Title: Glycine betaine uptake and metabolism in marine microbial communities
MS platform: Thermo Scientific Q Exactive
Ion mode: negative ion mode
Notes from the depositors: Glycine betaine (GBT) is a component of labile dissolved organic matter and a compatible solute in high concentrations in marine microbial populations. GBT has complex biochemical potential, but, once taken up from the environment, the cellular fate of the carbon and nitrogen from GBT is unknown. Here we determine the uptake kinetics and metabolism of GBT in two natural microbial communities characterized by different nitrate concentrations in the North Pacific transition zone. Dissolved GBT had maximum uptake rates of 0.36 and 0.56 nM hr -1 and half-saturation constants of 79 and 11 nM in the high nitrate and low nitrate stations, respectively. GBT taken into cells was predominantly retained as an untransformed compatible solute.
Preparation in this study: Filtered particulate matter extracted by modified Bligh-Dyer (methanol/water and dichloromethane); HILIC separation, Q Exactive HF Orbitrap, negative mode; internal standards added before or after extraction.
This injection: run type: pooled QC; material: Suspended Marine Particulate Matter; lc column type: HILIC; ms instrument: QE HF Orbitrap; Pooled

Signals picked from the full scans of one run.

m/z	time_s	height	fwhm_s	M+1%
96.8884	822	3.4e5	14	-
61.0041	822	2.8e5	6	-
198.9185	823	3.5e5	12	-
81.9520	823	3.2e5	14	-
390.8627	823	2.7e5	11	-
178.9121	823	2.6e5	7	-
176.9968	824	8.9e5	5	-
174.9367	824	6.9e5	20	-
82.0398	824	5.9e5	12	-
227.8138	824	4.3e5	11	-
505.8560	824	3.9e5	8	-
100.9590	824	3.5e5	13	-
314.8769	825	7.1e5	16	-
84.0078	825	2.7e5	21	-
60.9474	826	5.2e5	76	-
96.8698	826	4.6e5	12	-
88.0028	826	4.4e5	21	-
61.0359	826	4.2e5	21	-
97.0471	826	3.9e5	7	-
61.0273	826	3.1e5	8	-
218.9049	827	4.6e5	15	-
101.0596	827	2.9e5	19	-
60.8695	828	8.5e5	7	-
97.0101	828	8.2e5	11	-
95.9510	828	3.3e5	19	-
134.0349	829	4.9e5	7	-
61.0269	830	3.8e5	43	-
218.8937	830	3.1e5	15	-
254.8943	831	2.1e5	8	-
131.0353	832	7.8e5	12	-
130.0401	832	5.8e5	10	-
120.0556	832	4.3e5	15	-
91.0209	832	2.3e5	16	-
145.0510	833	7.3e5	7	-
91.0290	833	6.3e5	10	-
138.9366	835	1.8e5	11	-
112.9981	836	2.0e5	45	-
61.0093	836	1.5e5	19	-
227.8128	838	2.3e5	18	-
61.0367	838	1.5e5	6	-
165.0185	839	1.7e5	4	-
129.0911	840	1.8e5	13	-
101.0345	840	1.3e5	7	-
138.0186	840	9.0e4	8	-
61.0023	841	6.0e5	7	-
336.8592	842	2.5e5	13	-
115.0390	843	1.5e5	12	-
196.8849	844	2.0e5	14	-
60.8695	845	6.3e5	44	-
213.0728	845	1.6e5	8	-
89.0232	845	1.2e5	6	-
191.0192	846	6.2e5	5	-
96.9686	846	3.2e5	21	-
149.0082	846	1.8e5	12	-
238.8785	846	1.4e5	5	-
237.1244	846	1.0e5	8	-
60.9570	847	2.4e5	6	-
176.9319	848	1.7e5	52	-
135.9441	848	1.1e5	8	-
205.1592	849	1.5e5	15	-
123.9009	850	1.7e5	24	-
114.0185	851	1.7e5	35	-
158.9337	851	1.5e5	8	-
85.0283	851	1.1e5	13	-
91.0290	852	8.7e5	6	-
131.0353	852	8.0e5	6	-
65.0133	852	7.8e5	4	-
136.0506	852	6.7e5	5	-
68.0130	852	6.6e5	6	-
92.0242	852	6.6e5	5	-
134.0349	852	6.1e5	6	-
148.0506	852	6.0e5	5	-
163.0616	852	5.8e5	5	-
82.0398	852	5.6e5	5	-
120.0556	852	4.9e5	4	-
133.0509	852	4.6e5	8	-
150.0663	852	4.5e5	5	-
122.0348	852	4.4e5	4	-
157.0511	852	4.4e5	6	-
107.0240	852	3.6e5	5	-
81.0445	852	3.3e5	14	-
111.0552	852	3.0e5	6	-
162.0663	852	2.9e5	5	-
147.0666	852	2.7e5	10	-
198.0779	852	2.4e5	10	-
173.0825	852	2.2e5	9	-
149.0459	852	2.1e5	9	-
177.0775	852	2.0e5	7	-
190.0729	852	1.9e5	7	-
189.0776	852	1.8e5	10	-
146.0714	852	1.4e5	7	-
128.9669	852	1.3e5	16	-
137.0347	852	1.2e5	7	-
82.0286	853	4.1e5	5	-
95.0239	853	2.7e5	19	-
72.9919	853	1.3e5	8	-
96.0079	853	1.2e5	14	-
116.9333	855	1.1e5	12	-
148.9610	855	1.0e5	6	-
189.0399	856	1.8e5	9	-
95.9789	858	1.3e5	9	-
158.9336	859	1.3e5	12	-
101.0232	859	1.1e5	19	-
138.0186	859	9.4e4	13	-
131.0353	860	7.9e5	4	-
105.0446	860	7.1e5	8	-
120.0556	860	5.8e5	8	-
121.0509	860	5.5e5	5	-
118.0400	860	5.2e5	8	-
130.0400	860	4.8e5	5	-
107.0432	860	3.6e5	10	-
90.0086	860	2.9e5	12	-
198.0780	861	1.4e5	24	-
61.0101	863	1.9e5	13	-
98.9656	864	1.1e5	5	-
100.0029	864	1.1e5	9	-
199.1698	864	9.3e4	12	-
249.9702	865	2.0e5	114	-
175.0242	866	1.7e5	13	-
80.0105	866	1.4e5	56	-
61.0359	867	3.2e5	26	-
61.0032	868	3.2e5	24	-
85.0283	868	1.1e5	13	-
61.0057	869	2.1e5	9	-
129.0911	869	1.4e5	16	-
171.0669	870	5.0e5	6	-
159.0667	870	4.2e5	8	-
186.0779	870	3.2e5	12	-
162.0665	870	2.6e5	12	-
166.0535	870	1.9e5	59	-
149.0459	870	1.7e5	16	-
177.0774	870	1.4e5	9	-
121.0396	870	1.2e5	6	-
89.0232	870	1.1e5	16	-
189.0776	871	2.5e5	17	-
110.0348	871	2.4e5	11	-
175.0618	871	2.2e5	16	-
213.0730	871	1.7e5	17	-
97.0395	871	1.5e5	14	-
214.0802	872	1.4e5	70	-
227.8117	873	2.1e5	17	-
76.9688	875	1.9e5	61	-
215.0739	875	1.7e5	40	-
116.9333	877	1.1e5	11	-
90.0085	880	1.7e5	4	-
227.8129	880	2.3e5	49	-
105.9347	880	1.4e5	51	-
122.9664	882	1.4e5	8	-
114.9351	883	2.0e5	31	-
101.0232	883	1.2e5	19	-
103.9977	887	1.2e5	10	-
107.0240	888	1.9e5	8	-
98.9656	889	1.5e5	25	-
135.9442	889	1.3e5	15	-
94.9919	889	1.1e5	13	-
60.9577	890	2.0e5	7	-
61.0066	890	2.0e5	21	-
188.9389	890	1.1e5	6	-
304.9204	891	1.2e5	17	-
92.0494	892	1.7e5	16	-
60.8695	893	5.1e5	9	-
157.0115	894	1.3e5	8	-
148.0506	895	4.8e5	9	-
122.0348	896	4.3e5	6	-
189.0776	896	2.9e5	4	-
149.0459	896	2.4e5	19	-
138.0663	896	2.3e5	8	-
111.0552	896	2.2e5	9	-
198.0781	896	2.0e5	8	-
121.0396	896	1.6e5	8	-
137.0346	896	1.4e5	7	-
111.0188	896	1.4e5	8	-
85.0283	896	1.1e5	15	-
213.0728	897	1.7e5	18	-
101.0233	897	1.1e5	5	-
60.9739	898	1.4e5	12	-
72.0079	899	1.5e5	45	-
129.0911	899	1.2e5	21	-
60.9566	899	3.5e5	37	-
65.9972	899	1.8e5	7	-
214.0800	899	1.8e5	24	-
227.8162	899	1.8e5	8	-
61.0367	899	1.5e5	8	-
100.0393	899	1.2e5	13	-
60.9671	900	6.7e5	7	-
118.9408	900	1.2e5	13	-
60.8695	901	6.9e5	9	-
115.0389	901	1.8e5	113	-
103.9977	901	8.2e4	8	-
162.9592	902	1.9e5	165	-
80.9156	902	9.8e4	13	-
115.0025	904	9.9e4	16	-
116.9334	906	1.1e5	8	-
129.0911	906	8.6e4	6	-
105.0446	907	6.6e5	6	-
121.0395	907	2.2e5	17	-
173.0825	907	1.8e5	8	-
119.0240	907	1.7e5	7	-
216.0888	907	1.5e5	8	-
228.9318	907	1.5e5	15	-
116.0244	907	1.5e5	7	-
222.9146	907	1.4e5	29	-
146.0351	907	1.3e5	8	-
135.0554	907	1.2e5	7	-
134.0714	907	1.2e5	8	-
185.0826	907	1.1e5	8	-
150.0300	907	1.1e5	5	-
120.0556	908	6.8e5	6	-
130.0400	908	5.6e5	6	-
134.0349	908	4.9e5	10	-
118.0400	908	4.5e5	7	-
90.0085	908	3.2e5	5	-
172.0621	908	2.4e5	8	-
187.0619	908	2.1e5	10	-
137.0346	908	2.0e5	11	-
202.0730	908	1.8e5	7	-
93.0082	908	1.8e5	7	-
173.0460	908	1.5e5	5	-
157.0115	908	1.1e5	6	-
128.0343	909	1.1e5	10	-
60.9822	910	8.8e5	5	-
80.9639	910	8.2e5	37	-
138.0187	910	1.2e5	25	-
152.0456	910	1.1e5	8	-
100.0028	910	1.1e5	22	-
293.1759	910	8.8e4	8	-
117.9276	911	2.2e5	18	-
213.0729	911	1.5e5	11	-
166.0536	911	1.4e5	18	-
99.9246	911	1.2e5	16	-
61.0359	912	2.8e5	40	-
61.0035	913	2.9e5	9	-
65.9972	913	2.2e5	8	-
140.0455	913	1.4e5	9	-
193.0726	913	1.2e5	7	-
103.0025	914	1.5e5	22	-
61.0100	915	1.6e5	7	-
194.9053	916	2.2e5	25	-
114.9350	916	1.7e5	31	-
122.9665	916	1.1e5	17	-
227.8148	917	2.2e5	20	-
101.0233	917	1.4e5	12	-
85.0283	917	1.0e5	4	-
129.0911	918	1.0e5	6	-
100.0392	919	1.3e5	16	-
89.0232	920	1.5e5	32	-
96.0080	922	1.9e5	18	-
124.0506	923	8.9e5	6	-
82.0286	923	8.6e5	7	-
157.0511	923	8.3e5	4	-
150.0664	923	8.0e5	5	-
120.0556	923	7.5e5	4	-
82.0398	923	7.5e5	4	-
110.0348	923	7.4e5	7	-
121.0508	923	7.2e5	5	-
105.0447	923	7.1e5	4	-
81.0446	923	6.8e5	4	-
107.0240	923	6.7e5	7	-
130.0400	923	6.5e5	5	-
171.0667	923	6.2e5	5	-
123.0553	923	6.1e5	5	-
111.0553	923	6.1e5	7	-
108.0191	923	6.0e5	7	-
95.0239	923	6.0e5	4	-
177.0775	923	5.6e5	3	-
175.0618	923	5.5e5	5	-
133.0509	923	5.4e5	9	-
189.0775	923	5.2e5	6	-
159.0668	923	5.1e5	8	-
97.0396	923	5.1e5	8	-
162.0665	923	5.1e5	6	-
147.0667	923	4.9e5	6	-
186.0779	923	4.6e5	8	-
86.0236	923	4.5e5	6	-
125.0346	923	4.2e5	9	-
93.0082	923	4.1e5	8	-
172.0621	923	3.8e5	6	-
198.0781	923	3.5e5	9	-
187.0618	923	3.3e5	5	-
137.0346	923	3.3e5	5	-
202.0729	923	3.3e5	6	-
160.0508	923	3.1e5	6	-
117.0184	923	3.0e5	24	-
216.0889	923	2.8e5	8	-
144.0558	923	2.8e5	18	-
116.0243	923	2.7e5	7	-
146.0714	923	2.4e5	17	-
94.0286	923	2.4e5	10	-
141.0004	924	8.0e4	8	-
156.9423	925	2.1e5	33	-
246.9298	926	3.0e5	91	-
129.0911	926	1.5e5	27	-
103.0025	926	1.1e5	17	-
95.9790	929	1.1e5	10	-
72.0079	930	1.9e5	15	-
80.9156	930	1.0e5	8	-
128.0344	931	8.6e4	9	-
148.0507	932	6.8e5	4	-
122.0349	932	6.2e5	6	-
82.0286	932	5.8e5	6	-
149.0458	932	1.6e5	8	-
214.0803	932	1.4e5	26	-
157.0115	932	1.2e5	23	-
133.0590	932	1.2e5	8	-
80.0105	933	1.8e5	48	-
111.0188	935	1.4e5	7	-
160.0507	935	1.2e5	10	-
165.0185	937	4.4e5	14	-
60.9565	937	3.0e5	19	-
105.9347	937	1.3e5	6	-
89.0232	937	1.2e5	5	-
123.9010	938	1.8e5	114	-
101.0233	941	1.5e5	11	-
76.9688	941	1.4e5	41	-
90.0086	944	7.1e5	8	-
144.0558	944	3.1e5	13	-
133.0397	944	2.2e5	9	-
160.0620	944	1.3e5	9	-
93.0082	946	4.1e5	6	-
138.0186	946	1.1e5	14	-
183.0669	947	2.0e5	9	-
280.9056	947	1.2e5	35	-
222.9146	948	1.3e5	17	-
82.0286	949	8.7e5	4	-
82.0398	949	8.3e5	4	-
110.0348	949	8.2e5	4	-
95.0239	949	8.0e5	4	-
120.0556	949	7.8e5	9	-
65.9972	949	7.4e5	8	-
124.0505	949	7.3e5	4	-
157.0511	949	7.1e5	9	-
159.0668	949	6.8e5	9	-
150.0663	949	6.5e5	9	-
175.0618	949	6.4e5	5	-
123.0553	949	6.1e5	9	-
99.0189	949	5.7e5	5	-
107.0239	949	5.4e5	4	-
108.0192	949	5.3e5	6	-
189.0776	949	5.1e5	8	-
147.0667	949	5.0e5	9	-
111.0552	949	4.4e5	7	-
149.0459	949	4.2e5	14	-
97.0396	949	4.2e5	9	-
186.0779	949	4.1e5	15	-
111.0188	949	4.0e5	7	-
138.0663	949	3.9e5	6	-
125.0345	949	3.9e5	9	-
94.0035	949	3.9e5	5	-
137.0347	949	3.8e5	5	-
173.0462	949	3.7e5	10	-
172.0622	949	3.4e5	14	-
161.0460	949	3.3e5	5	-
121.0396	949	3.1e5	9	-
190.0729	949	2.8e5	15	-
114.0185	949	2.6e5	23	-
116.0243	949	2.6e5	8	-
152.0456	949	2.4e5	9	-
96.0079	949	2.2e5	7	-
248.9222	949	1.8e5	23	-
171.1382	949	1.5e5	25	-
94.0286	949	1.3e5	11	-
123.0189	949	1.3e5	10	-
101.0344	949	1.2e5	22	-
61.0172	950	8.1e5	6	-
60.8695	951	7.7e5	7	-
60.9733	951	1.5e5	12	-
256.9467	951	9.3e4	9	-
60.9570	952	2.2e5	19	-
61.0166	953	8.9e5	9	-
227.8157	953	2.1e5	16	-
121.0508	954	8.0e5	4	-
171.0669	954	7.9e5	4	-
130.0400	954	7.5e5	6	-
118.0399	954	7.5e5	4	-
105.0446	954	7.1e5	5	-
157.0511	954	6.5e5	4	-
133.0509	954	6.1e5	4	-
175.0619	954	5.2e5	4	-
202.0730	954	3.9e5	9	-
187.0617	954	3.2e5	5	-
146.0714	954	2.7e5	11	-
198.0780	954	2.6e5	7	-
160.0508	954	2.5e5	9	-
119.0240	954	2.5e5	6	-
201.0778	954	2.4e5	7	-
61.0270	956	3.4e5	73	-
213.0730	956	1.8e5	28	-
236.9144	957	1.0e5	9	-
101.0232	958	1.4e5	11	-
133.9840	959	1.0e5	13	-
177.0774	960	1.3e5	8	-
61.9986	960	2.3e5	13	-
228.9318	960	1.2e5	11	-
141.0004	960	1.1e5	13	-
61.0047	962	2.0e5	15	-
103.0024	962	1.1e5	7	-
61.0012	963	8.1e5	10	-
304.9206	963	1.3e5	36	-
60.8695	965	6.6e5	17	-
135.9441	965	2.4e5	20	-
